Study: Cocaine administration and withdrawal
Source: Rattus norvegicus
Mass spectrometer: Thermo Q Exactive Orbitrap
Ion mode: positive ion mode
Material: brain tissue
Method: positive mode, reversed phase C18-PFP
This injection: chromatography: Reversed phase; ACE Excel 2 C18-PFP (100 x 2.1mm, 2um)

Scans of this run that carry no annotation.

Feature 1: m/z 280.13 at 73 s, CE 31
262.12; 100%

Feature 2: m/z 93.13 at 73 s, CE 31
75.07; 100% | 57.09; 11%

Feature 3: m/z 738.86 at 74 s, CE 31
574.70; 100% | 576.45; 89% | 660.55; 79% | 677.89; 78% | 654.06; 75% | 677.22; 71% | 684.09; 60% | 530.39; 44% |
220.17; 39% | 536.14; 34% | 591.93; 32% | 634.32; 32% | 577.29; 31% | 685.24; 26% | 720.11; 23% | 284.05; 23% |
721.68; 22% | 556.37; 20% | 723.43; 20% | 669.28; 16% | 722.54; 15% | 529.18; 14%

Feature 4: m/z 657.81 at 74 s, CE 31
609.88; 100% | 557.50; 96% | 612.91; 93% | 223.32; 72% | 508.40; 71% | 537.45; 58% | 639.52; 55% | 629.57; 52% |
542.50; 42% | 399.99; 42% | 584.15; 41% | 358.05; 32% | 264.67; 32% | 316.50; 17% | 272.21; 13% | 585.36; 10%

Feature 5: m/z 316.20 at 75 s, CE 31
137.07; 100% | 154.07; 90% | 298.11; 13% | 119.13; 3%

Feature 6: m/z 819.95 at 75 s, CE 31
648.72; 100% | 766.91; 56% | 461.30; 45% | 739.84; 36% | 776.02; 34% | 728.72; 33% | 575.20; 32% | 758.32; 28% |
577.39; 28% | 572.38; 25% | 489.24; 24% | 324.90; 18% | 579.21; 16% | 491.38; 14% | 327.07; 13% | 727.91; 13% |
646.22; 11% | 738.15; 11% | 442.45; 11% | 355.25; 9% | 380.17; 9% | 347.40; 9%

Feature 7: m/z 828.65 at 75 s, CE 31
486.70; 100% | 648.65; 92% | 485.93; 45% | 810.81; 30% | 324.97; 24% | 682.25; 18% | 809.57; 17% | 557.64; 9% |
567.72; 9% | 676.61; 9% | 730.28; 9% | 550.67; 8% | 536.86; 7% | 503.09; 7% | 443.95; 7% | 482.47; 7% |
521.92; 6% | 670.14; 6% | 647.07; 6% | 450.83; 6% | 582.04; 5% | 745.93; 4%

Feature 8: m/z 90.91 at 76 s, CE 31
72.16; 100% | 72.99; 71% | 62.15; 14% | 90.85; 3%

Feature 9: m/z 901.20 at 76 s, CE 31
546.74; 100% | 466.13; 75% | 817.99; 74% | 649.17; 60% | 530.36; 53% | 842.36; 40% | 793.28; 28% | 607.31; 27% |
811.03; 25% | 845.89; 24% | 762.02; 23% | 497.35; 23% | 787.41; 22% | 881.93; 22% | 577.36; 22% | 811.78; 21% |
634.24; 19% | 367.85; 19% | 729.95; 18% | 450.88; 15% | 515.41; 13% | 500.32; 11%

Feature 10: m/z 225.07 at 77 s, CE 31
208.03; 100%

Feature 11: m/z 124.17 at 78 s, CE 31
107.06; 100%

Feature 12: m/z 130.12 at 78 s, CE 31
84.09; 100%

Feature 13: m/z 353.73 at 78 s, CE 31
336.14; 100% | 238.07; 72% | 156.09; 58% | 335.16; 46% | 337.11; 25% | 308.00; 21% | 344.96; 19% | 174.80; 18% |
239.10; 18% | 318.32; 16% | 307.07; 13% | 324.05; 13% | 293.15; 13% | 110.10; 12% | 330.58; 12% | 310.36; 11% |
309.06; 11% | 225.24; 10% | 344.03; 10% | 226.39; 9% | 240.29; 8% | 236.87; 8%

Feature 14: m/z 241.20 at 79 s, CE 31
196.11; 100% | 128.13; 30% | 84.09; 22% | 144.10; 16% | 197.11; 12% | 213.17; 6% | 241.24; 6% | 224.13; 5% |
223.12; 4% | 168.12; 4% | 98.08; 3% | 85.15; 2% | 158.16; 2%

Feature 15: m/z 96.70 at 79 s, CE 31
69.17; 100% | 79.10; 78% | 97.04; 45% | 55.12; 33% | 68.26; 7%

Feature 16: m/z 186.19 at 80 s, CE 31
169.05; 100% | 140.16; 17%

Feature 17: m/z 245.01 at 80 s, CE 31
113.15; 100%

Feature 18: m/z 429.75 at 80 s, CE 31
186.17; 100% | 341.15; 37% | 169.08; 23% | 413.15; 22% | 294.04; 21% | 412.42; 12% | 140.11; 11% | 162.12; 10% |
410.51; 9% | 353.05; 9% | 371.04; 9% | 411.18; 8% | 223.28; 7% | 298.68; 6% | 238.94; 6% | 342.35; 5% |
385.02; 5% | 350.76; 5% | 237.08; 5% | 315.32; 5% | 372.26; 5% | 231.04; 4%

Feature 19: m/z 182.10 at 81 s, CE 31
165.03; 100% | 136.08; 25%

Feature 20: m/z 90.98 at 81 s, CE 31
72.17; 100% | 73.14; 30% | 61.89; 19% | 71.11; 9% | 59.53; 8% | 74.00; 7% | 60.46; 6% | 63.07; 5%

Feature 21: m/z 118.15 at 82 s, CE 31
100.21; 100% | 72.13; 4% | 76.10; 3%

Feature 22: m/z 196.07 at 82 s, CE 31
178.03; 100% | 196.07; 29% | 179.10; 7% | 164.03; 3%

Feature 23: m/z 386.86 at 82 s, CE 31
223.10; 100% | 369.13; 36% | 152.10; 22% | 351.14; 14% | 224.13; 11% | 373.37; 5% | 370.08; 2% | 367.92; 2% |
225.24; 2%

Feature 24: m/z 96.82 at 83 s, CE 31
79.12; 100% | 69.10; 97% | 55.24; 35% | 68.08; 22% | 57.27; 3% | 96.91; 3%

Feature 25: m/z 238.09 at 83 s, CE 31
220.12; 100% | 194.15; 27% | 192.15; 9% | 221.19; 9% | 178.18; 5% | 202.12; 3% | 195.10; 3%

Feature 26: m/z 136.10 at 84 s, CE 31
118.98; 100% | 89.15; 4% | 107.13; 3%

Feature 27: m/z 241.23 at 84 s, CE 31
196.13; 100% | 128.14; 27% | 84.10; 23% | 144.13; 16% | 197.20; 10% | 213.19; 7% | 241.22; 5% | 222.05; 5% |
168.06; 4% | 98.21; 3% | 158.07; 3% | 129.22; 2%

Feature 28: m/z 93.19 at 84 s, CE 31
75.04; 100% | 57.10; 13%

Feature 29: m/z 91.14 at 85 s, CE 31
73.16; 100% | 62.28; 22% | 72.21; 13% | 63.21; 11% | 59.17; 10%

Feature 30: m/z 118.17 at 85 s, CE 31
72.09; 100% | 100.05; 29% | 57.09; 2%

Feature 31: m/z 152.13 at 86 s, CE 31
135.00; 100% | 107.11; 26% | 123.11; 23% | 133.13; 8% | 109.15; 6% | 124.21; 5% | 108.15; 4% | 89.06; 3% |
93.12; 3%

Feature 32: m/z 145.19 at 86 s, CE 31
85.11; 100% | 127.09; 38% | 86.12; 5% | 103.13; 5% | 126.47; 3%

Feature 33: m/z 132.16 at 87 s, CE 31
86.26; 100%

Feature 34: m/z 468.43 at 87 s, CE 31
430.90; 100% | 382.34; 73% | 373.40; 71% | 459.45; 57% | 416.79; 46% | 317.86; 25% | 417.40; 21% | 422.08; 13% |
428.94; 12% | 408.09; 11% | 440.11; 10% | 364.58; 10% | 439.17; 9% | 213.11; 9% | 431.81; 8% | 408.90; 6% |
450.48; 6% | 267.15; 4% | 365.26; 4% | 394.30; 4% | 460.32; 4% | 374.49; 4%

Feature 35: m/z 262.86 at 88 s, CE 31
132.16; 100% | 230.90; 17% | 186.96; 9% | 172.96; 8% | 86.21; 5% | 244.98; 4% | 217.15; 4% | 244.01; 3%

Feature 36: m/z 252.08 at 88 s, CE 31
234.06; 100% | 206.05; 58% | 136.06; 36% | 162.12; 33% | 229.20; 14% | 192.04; 11% | 235.17; 9% | 188.16; 7% |
207.07; 5% | 163.18; 3% | 220.62; 3% | 243.54; 3% | 193.15; 2% | 137.13; 2%

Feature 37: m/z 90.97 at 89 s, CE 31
91.20; 100%

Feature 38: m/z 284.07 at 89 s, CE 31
152.19; 100%

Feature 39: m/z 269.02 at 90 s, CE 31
137.10; 100%

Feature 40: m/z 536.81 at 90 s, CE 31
269.01; 100% | 401.01; 4% | 404.78; 2%

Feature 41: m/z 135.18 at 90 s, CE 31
89.11; 100%

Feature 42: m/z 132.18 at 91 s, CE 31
86.10; 100%

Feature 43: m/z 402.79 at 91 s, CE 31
271.01; 100% | 385.09; 20% | 268.86; 16% | 329.16; 16% | 316.11; 9% | 272.09; 8% | 386.14; 5% | 137.16; 4% |
374.05; 4% | 330.22; 4% | 358.19; 3% | 384.06; 3% | 341.10; 3% | 315.20; 2% | 253.17; 2%

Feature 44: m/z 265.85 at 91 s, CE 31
191.06; 100% | 132.22; 28% | 233.88; 25% | 251.00; 18% | 135.19; 16% | 247.10; 16% | 219.16; 14% | 192.14; 13% |
176.08; 12% | 190.02; 9% | 220.15; 6% | 248.17; 5% | 218.41; 5% | 131.29; 4% | 156.13; 4% | 249.21; 3% |
215.97; 3% | 230.01; 2% | 150.21; 2% | 134.21; 2% | 265.99; 2% | 241.83; 2%

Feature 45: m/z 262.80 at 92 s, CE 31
132.11; 100% | 215.98; 50% | 231.02; 50% | 173.01; 38% | 186.90; 34% | 244.10; 30% | 217.08; 23% | 174.11; 20% |
219.19; 17% | 245.11; 13% | 204.16; 9% | 233.87; 9% | 230.32; 8% | 131.16; 7% | 218.20; 6% | 236.07; 6% |
220.02; 5% | 188.13; 5% | 212.95; 5% | 158.15; 5% | 86.25; 5% | 194.14; 4%

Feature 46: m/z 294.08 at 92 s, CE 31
276.14; 100%

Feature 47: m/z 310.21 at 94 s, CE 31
213.13; 100% | 194.98; 36% | 126.06; 16% | 116.10; 11% | 214.21; 5% | 98.11; 4% | 167.17; 3%

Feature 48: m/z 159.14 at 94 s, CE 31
99.12; 100% | 100.09; 65% | 141.04; 19% | 117.06; 9%

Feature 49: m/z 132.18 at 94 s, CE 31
86.24; 100%

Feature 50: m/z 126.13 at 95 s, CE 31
109.08; 100%

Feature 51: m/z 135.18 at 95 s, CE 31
89.14; 100%

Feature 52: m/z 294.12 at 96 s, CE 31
276.18; 100%

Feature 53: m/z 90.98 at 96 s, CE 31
72.11; 100% | 62.02; 31% | 73.16; 20% | 59.10; 9% | 91.03; 5% | 74.22; 5% | 60.25; 4%

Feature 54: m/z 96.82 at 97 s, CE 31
79.17; 100% | 69.17; 94% | 55.20; 75% | 68.27; 15% | 97.11; 6% | 67.28; 2%

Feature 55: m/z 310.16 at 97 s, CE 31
213.09; 100% | 195.03; 31% | 126.03; 17% | 116.17; 11% | 98.10; 4% | 167.13; 3% | 214.10; 2%

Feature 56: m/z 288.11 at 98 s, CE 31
270.09; 100%

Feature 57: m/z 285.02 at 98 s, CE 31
153.15; 100%

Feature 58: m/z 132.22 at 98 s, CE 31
86.11; 100% | 114.09; 3%

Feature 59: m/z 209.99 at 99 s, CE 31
182.09; 100% | 166.11; 52% | 192.07; 39% | 148.10; 23% | 164.05; 22% | 150.08; 12% | 177.96; 7% | 152.18; 4% |
167.14; 3% | 168.09; 2%

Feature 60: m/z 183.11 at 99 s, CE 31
155.04; 100% | 156.12; 7% | 126.07; 5% | 165.07; 3% | 183.12; 3% | 135.10; 2% | 152.10; 2%

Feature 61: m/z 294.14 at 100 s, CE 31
276.12; 100%

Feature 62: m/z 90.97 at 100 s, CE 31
72.14; 100% | 73.23; 44% | 62.07; 23% | 59.00; 13% | 63.17; 12% | 74.05; 6%

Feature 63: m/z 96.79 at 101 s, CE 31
79.09; 100% | 69.21; 66% | 55.16; 27% | 68.59; 22% | 88.17; 7% | 81.20; 3%
